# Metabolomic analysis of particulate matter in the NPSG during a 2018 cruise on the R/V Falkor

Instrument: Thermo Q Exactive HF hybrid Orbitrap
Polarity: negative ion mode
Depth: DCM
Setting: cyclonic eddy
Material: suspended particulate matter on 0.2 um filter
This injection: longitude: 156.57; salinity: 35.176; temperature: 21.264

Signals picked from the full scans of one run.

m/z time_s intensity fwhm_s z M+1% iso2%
353.988 556 6.1e4 17 - - -
677.666 556 5.8e4 5 - - -
569.994 556 5.6e4 3 - - -
659.332 556 5.5e4 13 - - -
466.984 556 5.5e4 13 - - -
516.991 556 5.3e4 18 - - -
437.487 556 5.2e4 13 - - -
785.669 556 4.9e4 11 3 102 -
384.484 556 4.8e4 17 - - -
658.002 556 4.8e4 13 - - -
800.675 556 4.7e4 8 - - -
146.966 556 4.3e4 22 - - -
621.002 556 4.0e4 17 - - -
834.679 556 4.0e4 14 3 175 -
487.495 556 4.0e4 17 - - -
660.664 556 3.9e4 9 - - -
567.998 556 3.8e4 12 - - -
756.505 556 3.5e4 11 - - -
622.665 556 3.2e4 9 - - -
123.948 557 2.4e5 24 - - -
838.007 557 2.3e5 13 1 51 62
328.485 557 2.3e5 19 - - -
329.483 557 2.3e5 13 - - -
330.482 557 1.9e5 15 - - -
106.922 557 1.6e5 20 - - -
694.669 557 1.6e5 12 - - -
838.673 557 1.4e5 9 3 85 -
836.676 557 1.4e5 9 3 90 -
694.003 557 1.4e5 9 - - -
783.006 557 1.2e5 8 1 56 72
250.977 557 1.2e5 20 - - -
331.480 557 1.1e5 18 - - -
91.966 557 1.1e5 20 - - -
460.993 557 1.1e5 14 - - -
409.987 557 1.0e5 20 1 38 64
489.492 557 9.5e4 17 - - -
692.671 557 9.5e4 9 - - -
327.486 557 9.1e4 20 - - -
641.665 557 8.8e4 6 - - -
623.997 557 8.7e4 16 - - -
498.991 557 8.5e4 13 - - -
517.990 557 8.1e4 16 - - -
622.999 557 8.0e4 21 - - -
407.990 557 7.4e4 17 - - -
299.986 557 7.4e4 20 - - -
697.331 557 7.4e4 14 - - -
658.666 557 7.0e4 5 - - -
436.488 557 6.9e4 15 - - -
622.000 557 6.8e4 9 - - -
787.001 557 6.4e4 11 - - -
570.994 557 5.9e4 8 - - -
110.916 557 5.7e4 19 - - -
641.000 557 5.5e4 6 - - -
513.996 557 4.9e4 15 - - -
838.340 557 4.8e4 8 - - -
178.949 557 4.7e4 28 - - -
640.333 557 4.6e4 13 - - -
766.003 557 4.6e4 6 - - -
594.500 557 4.3e4 5 - - -
428.320 557 4.3e4 13 - - -
820.338 557 4.2e4 9 - - -
496.995 557 4.1e4 12 - - -
571.993 557 4.0e4 8 - - -
427.654 557 3.9e4 14 - - -
252.974 557 3.8e4 27 - - -
500.988 557 3.7e4 19 - - -
606.995 557 3.7e4 7 - - -
514.995 557 3.6e4 14 - - -
572.990 557 3.5e4 7 - - -
730.669 557 3.4e4 9 3 99 -
729.337 557 3.3e4 9 - - -
125.945 558 2.6e5 21 - - -
354.986 558 1.8e5 16 - - -
199.970 558 9.5e4 24 - - -
500.323 558 8.4e4 7 - - -
597.495 558 7.1e4 12 - - -
497.660 558 6.5e4 12 - - -
305.977 558 6.3e4 24 - - -
834.013 558 5.8e4 12 - - -
802.006 558 5.8e4 18 - - -
625.994 558 5.6e4 20 - - -
732.000 558 5.6e4 7 - - -
803.337 558 5.4e4 8 - - -
800.010 558 4.4e4 9 - - -
766.670 558 3.9e4 12 - - -
385.482 558 3.3e4 12 - - -
604.331 558 3.3e4 10 - - -
545.490 558 3.1e4 14 - - -
801.341 559 4.6e4 13 - - -
642.331 559 4.3e4 25 - - -
193.979 560 6.5e5 22 - - -
695.334 560 1.5e5 10 - - -
498.326 560 9.7e4 18 - - -
659.998 560 6.6e4 14 - - -
332.479 560 6.4e4 15 - - -
543.493 560 5.0e4 8 - - -
408.988 560 4.9e4 20 - - -
819.008 560 4.7e4 6 - - -
496.329 560 4.4e4 9 - - -
661.330 560 3.9e4 22 - - -
695.667 560 3.9e4 12 - - -
837.673 560 3.7e4 16 - - -
786.335 560 3.7e4 8 - - -
74.939 561 5.7e5 27 - - -
356.983 561 1.8e5 20 - - -
108.919 561 1.6e5 24 - - -
303.980 561 1.5e5 20 - - -
696.000 561 1.3e5 12 - - -
696.666 561 9.7e4 10 - - -
382.486 561 9.6e4 11 - - -
490.490 561 8.4e4 20 - - -
357.982 561 8.3e4 16 - - -
677.001 561 7.0e4 8 - - -
596.497 561 6.9e4 17 - - -
488.493 561 6.2e4 13 - - -
730.002 561 5.5e4 10 - - -
383.485 561 5.4e4 24 - - -
542.495 561 5.2e4 11 - - -
678.331 561 5.2e4 12 - - -
516.658 561 4.7e4 12 - - -
802.672 561 4.5e4 14 - - -
438.486 561 4.4e4 13 - - -
678.997 561 4.2e4 16 - - -
176.952 561 4.2e4 17 - - -
517.324 561 4.1e4 10 - - -
492.488 561 4.1e4 12 - - -
836.342 561 3.9e4 7 - - -
657.335 561 3.6e4 17 - - -
434.491 561 3.3e4 18 - - -
819.673 561 3.3e4 6 - - -
840.670 562 6.8e4 10 - - -
491.489 562 6.8e4 13 - - -
426.989 562 5.0e4 11 - - -
642.996 562 4.2e4 7 - - -
842.001 562 4.1e4 22 - - -
541.496 562 3.7e4 12 - - -
544.492 562 3.3e4 26 - - -
765.339 562 3.3e4 15 - - -
445.322 562 3.2e4 14 - - -
128.998 565 1.3e5 6 - - -
112.985 565 8.9e4 44 - - -
130.995 565 7.4e4 6 - - -
78.918 567 4.3e5 4 - - -
63.991 567 9.1e4 25 - - -
184.007 567 6.6e4 48 - - -
62.984 567 4.9e4 21 - - -
150.860 570 4.8e4 15 - - -
148.863 571 3.7e5 31 - - -
88.003 571 6.4e4 28 - - -
130.916 571 4.7e4 19 - - -
96.921 572 1.7e5 17 - - -
129.269 572 3.6e4 13 - - -
93.922 572 3.4e4 12 - - -
114.919 573 6.2e5 14 1 9 -
126.903 573 4.8e5 16 - - -
155.058 573 2.1e5 22 - - -
96.953 573 4.6e4 6 - - -
138.019 573 4.3e4 25 - - -
605.517 573 3.7e4 6 - - -
164.839 574 1.4e5 5 - - -
60.869 574 1.3e5 8 - - -
232.925 574 8.0e4 8 - - -
286.912 574 6.7e4 8 - - -
131.275 574 4.6e4 12 - - -
202.828 574 3.9e4 8 - - -
204.825 575 5.7e4 6 - - -
329.923 575 5.1e4 4 - - -
130.504 575 4.2e4 14 - - -
626.157 575 3.3e4 11 - - -
113.923 576 2.9e5 15 - - -
252.942 576 1.6e5 7 - - -
263.018 576 6.7e4 6 - - -
312.909 577 3.4e5 6 1 26 54
168.916 577 3.3e5 8 1 22 81
330.919 577 2.3e5 6 - - -
208.934 577 2.3e5 11 - - -
159.905 577 2.0e5 11 - - -
320.732 577 2.0e5 3 - - -
214.859 577 1.9e5 7 - - -
212.862 577 1.6e5 5 - - -
258.921 577 1.5e5 7 - - -
284.768 577 1.4e5 4 - - -
216.856 577 1.0e5 6 - - -
188.847 577 9.3e4 4 - - -
110.933 577 9.0e4 7 - - -
332.916 577 8.2e4 5 - - -
192.874 577 7.9e4 5 - - -
254.939 577 7.2e4 7 - - -
116.917 577 6.1e4 13 - - -
228.806 578 5.6e5 4 - - -
206.846 578 4.5e5 5 - - -
188.879 578 4.0e5 7 1 21 55
186.882 578 3.0e5 7 - - -
204.849 578 2.4e5 4 - - -
208.843 578 2.4e5 5 - - -
282.771 578 1.6e5 4 - - -
230.803 578 1.4e5 3 - - -
311.913 578 1.1e5 3 - - -
205.849 578 1.1e5 3 - - -
172.910 578 9.2e4 7 - - -
186.078 578 6.6e4 17 - - -
171.914 578 6.4e4 5 - - -
111.019 578 5.4e4 8 - - -
94.956 579 5.3e5 12 - - -
108.936 579 2.6e5 11 - - -
93.960 579 2.1e5 10 - - -
210.931 579 1.1e5 11 - - -
150.950 580 3.0e5 8 - - -
136.862 580 2.8e5 13 - - -
226.907 580 1.1e5 3 - - -
184.894 580 8.7e4 7 - - -
134.864 580 5.9e5 13 - - -
169.833 580 5.9e5 6 - - -
167.836 580 4.0e5 6 - - -
171.831 580 2.6e5 6 - - -
152.947 580 1.9e5 6 - - -
134.894 580 1.4e5 8 - - -
208.941 580 1.2e5 6 - - -
151.950 580 9.6e4 6 - - -
170.833 581 2.0e5 6 - - -
171.138 581 1.1e5 5 - - -
168.836 581 1.1e5 5 - - -
333.156 581 9.0e4 7 - - -
74.961 581 8.9e4 13 - - -
233.103 582 2.3e5 30 - - -
125.899 582 2.0e5 12 - - -
187.097 582 1.5e5 27 - - -
201.113 582 6.9e4 19 - - -
291.146 582 6.7e4 7 - - -
60.967 583 5.0e5 10 - - -
83.049 583 8.6e4 10 - - -
87.008 584 4.2e5 157 - - -
78.918 584 4.1e5 63 - - -
122.035 585 1.5e5 15 - - -
156.000 585 1.3e5 56 - - -
196.025 585 1.2e5 9 - - -
162.066 585 1.0e5 14 - - -
61.001 586 5.1e5 12 - - -
201.077 586 2.1e5 37 - - -
89.023 586 1.7e5 18 - - -
273.099 586 1.2e5 16 - - -
128.034 587 1.0e5 19 - - -
128.032 588 4.0e5 15 - - -
157.015 588 8.5e4 8 - - -
199.097 588 6.6e4 5 - - -
75.993 589 6.1e5 201 - - -
65.013 589 1.9e5 11 - - -
66.009 589 1.4e5 10 - - -
107.024 589 1.4e5 10 - - -
217.072 589 1.1e5 24 - - -
121.040 589 1.1e5 8 - - -
261.098 589 8.5e4 12 - - -
103.039 589 8.4e4 5 - - -
114.019 589 6.9e4 23 - - -
172.062 589 6.1e4 8 - - -
134.981 590 2.9e5 197 - - -
213.073 590 6.9e4 9 - - -
117.055 590 6.4e4 5 - - -
135.970 591 2.5e5 94 - - -
249.098 591 1.3e5 54 - - -
333.156 591 1.4e5 26 - - -
60.974 591 1.3e5 10 - - -
147.066 591 8.8e4 13 - - -
247.082 592 8.4e4 19 - - -
227.343 593 1.6e5 21 - - -
191.975 593 1.3e5 48 - - -
127.896 593 8.3e4 13 - - -
346.872 594 3.7e5 78 - - -
135.944 594 1.4e5 27 - - -
156.942 594 9.0e4 15 - - -
60.869 595 4.8e5 15 - - -
115.003 595 4.2e5 32 - - -
348.870 595 2.9e5 46 - - -
151.039 595 7.2e4 16 - - -
123.901 596 4.0e5 46 - - -
115.039 596 2.8e5 43 - - -
231.087 597 2.4e5 45 - - -
171.102 597 1.1e5 19 - - -
129.055 598 2.8e5 89 - - -
189.077 599 2.1e5 45 - - -
289.130 599 2.1e5 28 - - -
145.061 599 1.5e5 14 - - -
149.994 599 1.2e5 28 - - -
144.056 599 1.1e5 11 - - -
219.087 600 2.9e5 54 - - -
143.107 600 2.6e5 17 - - -
82.029 600 2.6e5 17 - - -
267.073 600 1.9e5 11 - - -
71.013 600 1.6e5 30 - - -
114.019 600 1.4e5 21 - - -
291.145 600 9.7e4 16 - - -
175.061 601 3.3e5 88 - - -
206.075 601 1.9e5 25 - - -
90.009 601 8.7e4 17 - - -
166.054 602 2.0e5 80 - - -
341.109 603 2.3e5 14 - - -
215.092 603 2.0e5 38 - - -
375.119 603 1.6e5 13 - - -
83.049 603 1.1e5 16 - - -
159.066 604 3.4e5 74 - - -
389.126 604 2.9e5 11 - - -
60.967 604 2.9e5 8 - - -
187.061 604 2.1e5 59 - - -
243.124 604 1.6e5 69 - - -
391.123 604 1.4e5 6 - - -
217.108 604 1.4e5 59 - - -
64.000 604 1.3e5 27 - - -
155.070 604 1.0e5 7 - - -
307.140 604 9.7e4 9 - - -
84.008 604 1.6e5 36 - - -
61.009 604 1.3e5 15 - - -
113.060 604 1.2e5 41 - - -
116.927 604 5.5e4 7 - - -
352.146 605 3.3e5 13 - - -
111.055 605 1.7e5 13 - - -
138.066 605 1.5e5 13 - - -
60.974 605 1.4e5 17 - - -
100.039 605 1.1e5 8 - - -
96.056 605 7.8e4 9 - - -
153.019 607 1.4e5 26 - - -
114.935 608 3.6e5 82 - - -
99.044 608 2.5e5 54 - - -
137.035 608 1.2e5 14 - - -
134.071 608 7.6e4 8 - - -
145.050 609 5.6e5 72 - - -
65.013 609 3.6e5 6 - - -
81.045 609 2.5e5 13 - - -
94.913 609 1.3e5 11 - - -
74.024 609 1.3e5 33 - - -
203.056 609 1.2e5 38 - - -
317.161 609 1.1e5 6 - - -
128.034 609 8.7e4 9 - - -
168.004 609 7.9e4 6 - - -
171.102 609 7.6e4 10 - - -
283.265 610 3.5e5 207 - - -
245.103 610 1.4e5 41 - - -
96.911 610 8.4e4 6 - - -
61.017 611 5.5e5 5 - - -
60.967 611 4.3e5 5 - - -
154.947 611 1.7e5 64 - - -
61.007 611 1.6e5 39 - - -
198.955 611 9.4e4 8 - - -
215.074 611 8.5e4 7 - - -
121.028 612 3.8e5 46 - - -
150.066 612 3.0e5 12 - - -
107.043 612 1.9e5 16 - - -
95.024 612 1.8e5 16 - - -
216.089 612 1.0e5 14 - - -
87.019 612 9.8e4 16 - - -
235.119 612 9.2e4 6 - - -
60.870 613 3.9e5 6 - - -
60.957 613 2.8e5 37 - - -
143.070 614 2.7e5 61 - - -
227.345 614 1.7e5 27 - - -
152.035 614 1.1e5 6 - - -
155.071 614 1.0e5 6 - - -
165.019 615 6.4e5 31 - - -
95.979 615 3.2e5 88 - - -
103.998 615 9.8e4 38 - - -
335.172 615 8.4e4 19 - - -
249.970 616 2.0e5 161 - - -
127.896 616 1.2e5 15 - - -
61.027 617 2.5e5 37 - - -
60.957 617 2.2e5 8 - - -
105.959 617 1.9e5 85 - - -
273.098 617 1.0e5 7 - - -
85.028 618 3.3e5 128 - - -
157.123 618 2.8e5 83 - - -
166.022 618 9.7e4 6 - - -
146.024 618 7.8e4 6 - - -
263.114 619 1.0e5 6 - - -
91.029 620 6.4e5 5 - - -
65.013 620 6.1e5 6 - - -
60.982 620 5.9e5 6 - - -
60.870 620 5.5e5 4 - - -
68.013 620 5.4e5 5 - - -
92.024 620 4.8e5 7 - - -
82.029 620 3.8e5 11 - - -
148.051 620 3.2e5 11 - - -
163.062 620 2.5e5 9 - - -
134.035 620 2.4e5 14 - - -
75.008 620 2.1e5 71 - - -
133.051 620 2.1e5 8 - - -
107.024 620 2.0e5 4 - - -
111.055 620 1.9e5 16 - - -
110.035 620 1.6e5 12 - - -
138.066 620 1.1e5 17 - - -
130.040 621 4.1e5 5 - - -
105.045 621 3.3e5 6 - - -
122.035 621 2.3e5 9 - - -
96.976 621 2.2e5 58 - - -
171.138 621 1.8e5 17 - - -
124.051 621 1.7e5 17 - - -
61.009 621 1.6e5 29 - - -
74.024 621 1.5e5 29 - - -
198.078 621 1.2e5 6 - - -
64.000 621 1.2e5 6 - - -
136.076 621 1.2e5 41 - - -
168.004 621 1.0e5 7 - - -
96.984 621 9.1e4 6 - - -
